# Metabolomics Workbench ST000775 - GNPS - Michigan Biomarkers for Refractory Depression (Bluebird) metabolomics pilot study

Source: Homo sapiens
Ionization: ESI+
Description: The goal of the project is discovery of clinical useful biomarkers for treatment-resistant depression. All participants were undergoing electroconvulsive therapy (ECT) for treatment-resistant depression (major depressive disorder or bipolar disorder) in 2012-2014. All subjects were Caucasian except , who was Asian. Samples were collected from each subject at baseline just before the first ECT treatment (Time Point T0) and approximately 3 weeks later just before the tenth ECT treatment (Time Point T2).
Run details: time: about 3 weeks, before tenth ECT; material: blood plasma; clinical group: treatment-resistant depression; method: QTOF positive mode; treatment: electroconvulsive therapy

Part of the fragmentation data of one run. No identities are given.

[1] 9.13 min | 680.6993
680.7004, 100
663.4524, 99
369.3521, 62
607.3898, 30
495.2660, 25
551.3253, 23
645.5548, 16
59.0626, 12
367.3354, 9
662.6434, 5
662.6680, 5
439.1966, 4

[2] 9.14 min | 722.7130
722.7114, 100
59.0626, 13
646.6498, 5
623.6564, 4
369.3543, 2
425.3570, 2
720.4225, 1
451.3863, 1
561.4868, 1
264.2666, 1
607.5767, 1
704.7004, 1
575.4948, 1
463.3848, 1
635.6466, 1
622.6639, 1
589.5226, 1
705.4986, 1
278.2886, 1
628.6315, 1

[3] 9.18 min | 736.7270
736.7244, 100
701.5715, 34
577.5068, 29
576.5088, 18
719.5795, 15
431.2793, 14
59.0619, 12
179.0011, 11
462.3659, 9
683.5602, 9
463.3635, 8
367.2243, 8
438.3669, 7
437.3601, 6
701.6165, 6
194.9944, 6
719.5288, 6
660.6481, 5
551.4844, 5
649.6685, 4
439.3587, 3
439.3816, 3
550.4728, 3
719.5024, 3
701.6465, 3
449.2931, 3
465.3815, 3
719.6555, 3

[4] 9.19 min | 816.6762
184.0737, 100
758.5645, 72
195.0360, 66
675.6647, 28
185.0769, 12
799.7319, 9
798.6989, 9
781.7236, 8

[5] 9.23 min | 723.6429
723.6356, 100
59.0627, 13
450.3832, 5
647.6486, 4
564.5156, 4
608.5706, 3
564.4947, 3
688.6564, 2
466.4034, 2
665.6759, 2
563.5001, 2
608.5916, 2
452.3825, 1
425.3760, 1
721.3931, 1
706.5278, 1
705.6790, 1
383.3593, 1
369.3599, 1
641.5027, 1
624.6570, 1
608.5453, 1
607.4022, 1
438.3611, 1
705.6597, 1
607.3761, 1
536.4874, 1
464.3650, 1

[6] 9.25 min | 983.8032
429.3742, 100
983.8008, 89
445.3642, 41

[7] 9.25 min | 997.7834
997.7846, 100
429.3723, 70
445.3677, 24
430.3815, 21
488.4337, 10
504.4352, 4

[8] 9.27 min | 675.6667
640.6234, 100
360.3508, 43
642.2835, 15
642.4802, 11
642.6691, 8
675.6615, 8
642.0668, 8
641.6906, 8
658.6360, 6
638.5787, 5

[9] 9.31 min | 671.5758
369.3516, 100
671.5807, 93
636.5982, 25
367.3350, 12
303.2342, 7
285.2496, 6
219.2120, 5
147.1158, 5
189.1657, 4
243.2054, 4

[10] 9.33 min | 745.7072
745.7048, 100
88.0763, 32
687.5651, 2

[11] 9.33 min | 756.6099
756.6047, 100
696.5829, 37
337.2413, 24
355.2520, 4
397.2951, 2

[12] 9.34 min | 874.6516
680.6194, 100
874.6501, 98
217.0176, 53
195.0356, 8

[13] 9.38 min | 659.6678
641.6291, 100
370.3548, 19
369.3517, 12
361.3561, 8
360.3536, 7

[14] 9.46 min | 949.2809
949.2904, 100
755.6008, 5
59.0625, 5
888.9661, 3
889.2943, 3
791.6181, 2
472.0213, 2
259.0860, 1
946.2508, 1
890.6627, 1
889.0671, 1

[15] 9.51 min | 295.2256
237.0842, 100
195.0359, 99
116.9681, 57
277.2146, 7
134.9780, 6

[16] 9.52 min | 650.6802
650.6763, 100
632.6589, 36
282.3156, 11
268.2999, 8
382.4060, 5
368.3905, 3
264.2676, 3
296.3335, 3

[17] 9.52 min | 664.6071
370.3546, 100
369.3505, 73
295.2263, 22
296.2297, 16
277.2180, 10
278.2202, 8
367.3351, 6

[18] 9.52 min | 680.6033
369.3519, 100
663.5664, 48
295.2268, 27
663.4519, 27
277.2174, 10
607.3934, 8
551.3323, 6
495.2641, 5

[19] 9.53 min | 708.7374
369.3505, 100
59.0611, 48
367.3325, 41
691.6821, 40
295.2306, 31
673.5719, 29
370.3560, 26
367.3519, 24
673.6135, 20
411.3457, 17
593.5122, 17
673.6462, 13
371.3488, 13
441.3033, 11
411.3686, 10
409.3302, 10
393.3507, 10
663.4296, 9
257.2251, 8
593.5936, 6
691.5132, 4
690.7081, 4

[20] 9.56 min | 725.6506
666.5176, 100
666.5019, 79
707.7303, 71
325.3133, 66
59.0619, 64
542.5082, 61
195.0412, 51
542.4606, 38
452.3611, 35
542.4778, 28
441.4007, 26
369.3544, 24
469.3819, 18
461.3959, 18
438.3661, 17
313.2441, 14
60.0667, 14
667.4915, 11
665.3274, 11
566.5050, 10
365.3266, 8
357.2148, 8

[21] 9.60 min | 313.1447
149.0248, 100
91.0561, 69
313.1419, 25
271.9384, 17
205.0848, 16
295.0889, 10
296.1971, 10
267.0887, 6
59.0619, 5
255.0503, 4
252.9967, 4

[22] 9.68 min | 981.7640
981.7674, 100
964.7371, 44
896.6876, 16
281.0497, 15
430.0922, 14
429.0882, 12
921.6729, 11
787.6062, 10
429.3736, 10
964.7007, 10
787.5864, 9
355.0677, 9
899.7036, 9
341.0172, 8
787.6328, 8
505.1010, 7
356.0684, 7
415.0390, 7
656.4786, 6
635.4680, 6
282.0553, 5
221.0857, 5
787.6713, 5
921.7443, 4
59.0632, 4
430.3797, 4
504.0931, 4
445.3691, 4

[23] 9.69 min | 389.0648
195.0367, 100
116.9684, 31
371.0548, 22
389.0652, 6
134.9793, 4

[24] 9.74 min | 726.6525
726.6541, 100
453.4017, 26
165.0906, 11
481.4202, 10
467.4079, 9
439.3762, 8
509.4634, 6
685.4300, 5
425.3748, 5
543.4851, 5
565.5189, 5
429.3635, 5
537.4824, 4
495.4580, 4
666.4318, 3
523.4818, 3
495.4265, 3
453.3699, 3
195.0375, 3
425.3545, 3
691.6615, 3
368.3524, 3
649.5780, 3
606.4670, 2
551.4924, 2
509.4420, 2
453.3592, 2
443.3009, 2

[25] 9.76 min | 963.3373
963.3486, 100
651.5549, 66
652.5496, 57
945.7764, 42
88.0785, 28
652.5247, 26
651.5190, 20
769.5992, 19
559.4187, 12
945.7460, 10
769.6345, 9
59.0626, 7
347.2594, 6
903.6073, 5
769.6638, 5
603.5267, 4

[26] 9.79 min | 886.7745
575.5032, 100
869.7245, 25
577.5185, 7
613.4805, 6

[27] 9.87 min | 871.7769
854.7230, 100
574.4860, 82
573.4796, 75
575.4929, 67
576.4965, 60
599.4948, 57
600.4948, 51
572.4737, 35
598.4867, 33
597.4842, 23
571.4685, 19
601.5113, 14
602.5134, 13
836.7057, 9
262.2235, 5
59.0622, 5
261.2219, 4
595.4733, 4

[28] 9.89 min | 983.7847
983.7838, 100
901.7040, 44
901.7418, 17
429.3740, 14
923.6415, 12
445.3686, 9
898.6695, 8
939.6974, 8
900.7104, 6
898.7090, 6
637.4856, 6
923.6899, 6
939.7291, 6
325.2082, 5
639.4916, 5
925.7007, 4
323.2038, 4
59.0623, 4
899.7111, 4
661.4666, 4
789.6370, 4
621.4782, 4
789.6061, 3
966.7943, 3
925.7256, 3
923.5240, 3
637.4496, 2
789.6692, 2

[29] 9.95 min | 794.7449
521.4465, 100
496.4449, 94
497.4464, 91
577.5085, 88
520.4435, 87
549.4800, 81
495.4352, 66
548.4732, 63
576.5065, 55
519.4400, 31
523.4640, 30
522.4579, 30
494.4279, 29
579.5281, 28
551.4947, 20
575.4971, 19
547.4731, 18
493.4197, 17
578.5189, 16
605.5417, 14
550.4921, 13
777.6884, 8
604.5322, 7
525.4761, 6
492.4105, 6
524.4728, 6
263.2395, 4
264.2389, 4

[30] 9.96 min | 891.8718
578.5248, 100
579.5341, 78
580.5329, 62
874.7399, 61
874.7003, 57
577.5151, 52
604.5356, 36
823.6782, 25
576.5078, 24
603.5297, 23
618.5023, 22
88.0767, 20
874.8167, 16
592.5191, 16
580.4993, 15
617.4924, 14
891.8715, 13
574.4858, 11
890.3365, 10
592.4937, 9
856.7386, 9
573.4999, 9
575.5107, 7
606.5372, 7
825.6487, 6
591.4969, 5
888.7622, 5
856.7800, 5

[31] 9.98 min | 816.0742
184.0733, 100
516.5134, 80
798.7751, 35
604.0429, 28
622.0354, 26
758.5704, 24
543.4495, 18
577.5283, 17
518.5465, 16
250.2505, 16
428.0179, 16
813.3450, 12
798.0742, 12
604.0197, 11
603.0115, 10
551.5036, 10
185.0767, 8
342.3168, 8
573.5090, 7
427.0146, 6
621.0410, 5
516.5459, 5
518.5197, 4

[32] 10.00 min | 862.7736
551.5027, 100
845.7208, 14
589.4822, 6

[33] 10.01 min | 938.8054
627.5315, 100
921.7549, 73
625.5162, 16
59.0633, 9
603.5264, 7
341.3060, 7
617.5026, 6
88.0766, 5
623.5020, 5
903.7485, 4
100.1119, 4
641.5181, 4

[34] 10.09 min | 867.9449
564.8030, 100
579.5394, 78
563.7944, 72
863.7054, 67
578.5203, 65
611.8713, 52
523.4841, 44
580.5440, 42
563.7765, 31
550.4836, 30
580.5186, 28
579.5084, 24
850.7710, 20
849.6364, 20
850.7427, 20
88.0777, 17
623.4918, 17
610.8768, 17
607.5675, 17
573.5214, 16
570.5644, 16
809.6489, 14
612.8754, 12
594.5424, 12
565.8058, 12
552.5203, 12
807.7285, 10
595.5011, 8

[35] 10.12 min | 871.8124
854.7271, 100
576.5032, 100
598.4886, 96
574.4881, 86
575.5006, 77
597.4856, 66
573.4857, 63
600.5040, 41
572.4754, 29
836.7190, 25
578.5208, 24
599.5029, 21
550.4913, 20
261.2228, 18
571.4710, 15
577.5186, 14
549.4874, 12
313.2748, 12
602.5214, 11
868.9627, 10
337.2749, 10
262.2265, 9
243.2120, 9
314.2782, 7
626.5205, 6
263.2386, 6
338.2787, 6
524.4611, 5

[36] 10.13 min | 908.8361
587.5010, 100
891.7342, 68
611.5018, 50
890.8254, 45
589.5179, 40
623.4966, 34
561.4856, 27
649.5142, 18
826.6935, 18
575.5000, 15
599.5043, 12
890.7343, 11
635.5062, 9
613.5138, 9
337.2753, 7
609.4897, 7
287.2388, 7
621.4846, 6
325.2749, 6
269.2271, 5
651.5287, 5
873.7347, 5
610.5960, 4
313.2551, 4

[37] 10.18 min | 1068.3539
1068.3527, 100
221.0859, 13
369.1168, 10
237.0842, 8
295.0984, 8
238.0916, 7
184.0741, 4
369.1313, 3
281.0618, 2
978.6825, 2
207.0364, 2
825.6916, 2
295.1172, 2
925.7111, 2
852.6967, 1
978.7421, 1
239.0910, 1
443.1365, 1
281.0418, 1
638.4995, 1
195.0388, 1
225.0437, 1
847.7483, 1
821.7383, 1
591.1724, 1
147.0669, 1
195.0500, 1

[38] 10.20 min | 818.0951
518.5289, 100
800.7803, 51
252.2657, 37
520.5378, 27
521.4728, 17
573.4832, 13
518.5728, 13
545.4526, 11
800.8269, 8
184.0742, 7
633.5710, 7
549.5070, 6
545.4411, 6
338.3145, 5
638.9733, 5
575.5109, 4
547.5081, 4

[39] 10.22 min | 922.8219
601.5166, 100
625.5167, 90
905.7559, 87
649.5169, 78
575.5012, 78
623.5025, 49
313.2571, 20
599.5028, 16
337.2741, 13
651.5341, 11
287.2378, 11
339.2896, 10
627.5344, 10
887.7474, 10
573.4864, 9
919.8240, 8
269.2267, 7
603.5317, 7
203.1801, 7
295.2423, 6
263.2370, 4
201.1641, 4

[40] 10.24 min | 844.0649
547.4739, 100
549.4908, 61
547.4433, 43
652.8184, 38
548.4731, 35
786.6008, 31
786.6262, 31
544.5308, 26
537.4678, 26
523.4520, 26
547.4964, 22
544.5502, 17
599.5193, 9
598.4830, 9
548.4532, 9
184.0801, 5

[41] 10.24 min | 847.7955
574.4882, 100
550.4876, 94
576.5029, 82
549.4849, 74
573.4853, 72
602.5204, 65
548.4741, 61
575.5005, 57
830.7288, 41
547.4713, 40
552.5067, 33
601.5179, 32
551.5010, 20
578.5209, 12
812.7194, 12
845.0380, 7
263.2380, 7
577.5168, 6
313.2747, 5
604.5367, 4

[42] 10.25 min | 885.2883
885.2936, 100
877.7264, 43
580.8237, 39
563.5040, 34
866.8290, 33
589.5179, 26
587.5032, 22
612.8866, 19
581.8295, 17
599.5082, 17
613.8920, 15
597.4821, 14
588.5068, 13
867.7488, 12
867.8505, 12
564.5069, 12
264.2688, 11
590.5162, 9
868.7441, 9
575.5087, 9
598.4840, 7
625.5131, 7
585.4811, 7
611.5082, 7
613.5264, 6
575.4818, 5
581.8561, 5
600.5084, 5

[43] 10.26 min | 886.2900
886.2949, 100
581.8343, 59
613.8887, 33
867.8322, 17
564.5097, 13
869.7545, 8
563.5033, 6
588.5081, 6
587.5017, 5
580.8247, 5
598.4908, 5
582.8534, 4
599.5068, 4
612.5049, 4
868.7611, 4
576.5173, 4
590.5056, 4
591.5168, 4
868.8226, 4
565.5222, 4
589.5219, 4
868.7321, 4
264.2689, 3
590.5306, 3
587.6073, 3
562.4860, 3
850.7558, 2
614.8788, 2

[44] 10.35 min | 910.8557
589.5154, 100
893.7540, 38
892.8401, 37
623.4973, 34
563.4988, 25
613.5133, 23
591.5289, 22
828.7072, 18
611.4971, 18
625.5145, 12
630.6137, 11
287.2358, 9
637.5140, 9
327.2890, 6
565.5170, 6
269.2253, 6
203.1786, 5
612.5999, 5
337.2732, 5
651.5292, 5

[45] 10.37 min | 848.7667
577.5126, 100
575.4976, 96
549.4818, 92
603.5292, 72
848.7597, 51
551.5007, 36
831.7392, 24
551.0209, 11
265.2530, 9
846.0496, 8
577.0728, 6
237.2219, 6
239.2373, 5
313.2740, 5
339.2899, 4

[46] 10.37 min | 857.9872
549.4827, 100
575.4963, 99
603.5287, 97
577.5114, 94
551.5019, 51
265.2508, 21
551.0186, 20
237.2226, 15
239.2369, 13
339.2906, 11
547.7353, 11
247.2426, 10
313.2728, 10
813.7259, 10
601.5008, 8
552.4929, 7
601.5734, 7
501.4621, 7
573.6766, 6
135.1189, 6
839.7433, 5
547.4631, 5
598.5139, 5
577.0673, 5
550.4744, 5
558.5402, 4
311.2690, 4

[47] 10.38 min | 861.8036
564.5056, 100
588.5048, 69
562.4896, 66
602.5213, 65
576.5053, 56
563.5017, 56
561.4868, 38
587.5022, 32
575.5007, 29
601.5178, 28
844.7415, 26
604.5349, 20
574.4872, 19
590.5210, 18
566.5196, 11
573.4828, 10
578.5189, 9
603.5302, 9
843.8280, 9
589.5121, 8
565.5192, 6
577.5184, 5
826.7371, 4
339.2897, 4

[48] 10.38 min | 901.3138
579.5225, 100
578.5210, 89
883.7591, 55
601.5076, 51
627.5219, 51
577.5137, 47
901.3106, 46
626.5211, 38
600.5006, 34
884.7646, 31
602.5190, 30
603.5286, 29
580.5258, 24
596.8560, 19
604.5302, 17
576.5050, 17
605.5380, 15
599.4970, 13
628.5282, 13
597.8629, 11
612.8866, 10
288.2417, 8
287.2370, 8
314.2766, 7
340.2937, 7
313.2731, 6
339.2867, 6
865.7450, 6

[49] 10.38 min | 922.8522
577.5181, 100
649.5170, 33
623.5015, 28
905.7535, 22
575.4967, 11
311.2366, 8
601.5146, 7
293.2274, 4

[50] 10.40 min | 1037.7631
879.7336, 100
195.0371, 58
879.7861, 15
955.7557, 15
853.7279, 10
849.7557, 7
875.7930, 7
843.7151, 7
1020.7526, 6
875.7609, 4
575.5135, 4
848.7649, 4
207.0369, 4

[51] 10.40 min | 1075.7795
1075.7799, 100
195.0368, 99
881.7476, 29
880.7395, 6
116.9691, 4
